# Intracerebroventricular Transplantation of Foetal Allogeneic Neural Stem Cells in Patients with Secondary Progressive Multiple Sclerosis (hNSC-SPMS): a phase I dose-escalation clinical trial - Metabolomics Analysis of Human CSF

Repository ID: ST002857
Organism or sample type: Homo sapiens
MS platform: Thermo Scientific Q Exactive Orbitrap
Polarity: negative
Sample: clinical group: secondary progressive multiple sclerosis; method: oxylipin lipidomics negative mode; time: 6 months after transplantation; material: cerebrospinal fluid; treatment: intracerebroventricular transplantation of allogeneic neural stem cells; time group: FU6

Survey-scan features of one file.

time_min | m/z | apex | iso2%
6.44 | 142.015 | 2.0e4 | -
6.45 | 240.064 | 3.8e4 | -
6.45 | 145.058 | 2.1e4 | -
6.45 | 196.051 | 2.1e4 | -
6.49 | 193.072 | 1.9e4 | -
6.50 | 172.038 | 2.2e4 | -
6.50 | 142.015 | 2.0e4 | -
6.51 | 117.008 | 2.0e4 | -
6.52 | 245.983 | 2.2e4 | -
6.52 | 224.093 | 2.2e4 | -
6.52 | 267.135 | 2.0e4 | -
6.52 | 127.039 | 2.3e4 | -
6.52 | 225.088 | 2.1e4 | -
6.53 | 263.151 | 2.3e4 | -
6.53 | 294.146 | 2.1e4 | -
6.53 | 116.927 | 2.1e4 | -
6.54 | 120.008 | 2.0e4 | -
6.57 | 228.077 | 2.1e4 | -
6.57 | 258.135 | 2.0e4 | -
6.57 | 132.032 | 2.0e4 | -
6.58 | 222.078 | 2.0e4 | -
6.58 | 263.151 | 2.1e4 | -
6.58 | 171.043 | 2.0e4 | -
6.59 | 254.105 | 2.4e4 | -
6.59 | 108.008 | 2.0e4 | -
6.60 | 202.108 | 2.3e4 | -
6.60 | 233.129 | 2.0e4 | -
6.61 | 189.085 | 2.0e4 | -
6.61 | 511.116 | 2.0e4 | -
6.62 | 253.119 | 2.3e4 | -
6.62 | 174.041 | 2.2e4 | -
6.62 | 191.101 | 2.0e4 | -
6.62 | 435.082 | 1.9e4 | -
6.63 | 257.104 | 2.7e4 | -
6.64 | 145.059 | 2.4e4 | -
6.64 | 222.078 | 2.2e4 | -
6.64 | 231.113 | 2.0e4 | -
6.64 | 148.058 | 1.9e4 | -
6.65 | 166.069 | 2.2e4 | -
6.65 | 226.098 | 2.1e4 | -
6.65 | 170.118 | 2.0e4 | -
6.66 | 463.234 | 2.4e4 | -
6.66 | 128.012 | 2.1e4 | -
6.68 | 193.072 | 2.0e4 | -
6.70 | 116.927 | 2.0e4 | -
6.70 | 202.108 | 2.0e4 | -
6.70 | 223.073 | 2.2e4 | -
6.71 | 248.104 | 2.0e4 | -
6.72 | 189.041 | 2.3e4 | -
6.72 | 231.114 | 2.2e4 | -
6.72 | 201.066 | 2.1e4 | -
6.72 | 233.129 | 1.9e4 | -
6.73 | 272.151 | 2.2e4 | -
6.73 | 225.088 | 2.2e4 | -
6.74 | 224.093 | 2.1e4 | -
6.74 | 176.071 | 2.2e4 | -
6.74 | 411.158 | 2.2e4 | -
6.76 | 224.129 | 2.2e4 | -
6.77 | 497.093 | 2.3e4 | -
6.78 | 215.082 | 2.1e4 | -
6.79 | 215.009 | 2.1e4 | -
6.79 | 226.119 | 2.1e4 | -
6.80 | 340.203 | 2.1e4 | -
6.80 | 114.018 | 2.0e4 | -
6.82 | 263.151 | 2.4e4 | -
6.82 | 196.051 | 2.1e4 | -
6.83 | 145.058 | 2.1e4 | -
6.84 | 218.129 | 2.4e4 | -
6.84 | 117.008 | 2.2e4 | -
6.84 | 262.120 | 2.1e4 | -
6.84 | 209.083 | 1.9e4 | -
6.84 | 170.118 | 2.1e4 | -
6.85 | 275.151 | 2.6e4 | -
6.86 | 249.978 | 2.4e4 | -
6.87 | 160.062 | 2.0e4 | -
6.88 | 189.085 | 2.0e4 | -
6.89 | 196.051 | 2.5e4 | -
6.89 | 114.018 | 2.0e4 | -
6.92 | 223.120 | 2.5e4 | -
6.93 | 222.078 | 2.0e4 | -
6.95 | 119.043 | 2.0e4 | -
6.95 | 431.123 | 2.0e4 | -
6.96 | 497.093 | 2.1e4 | -
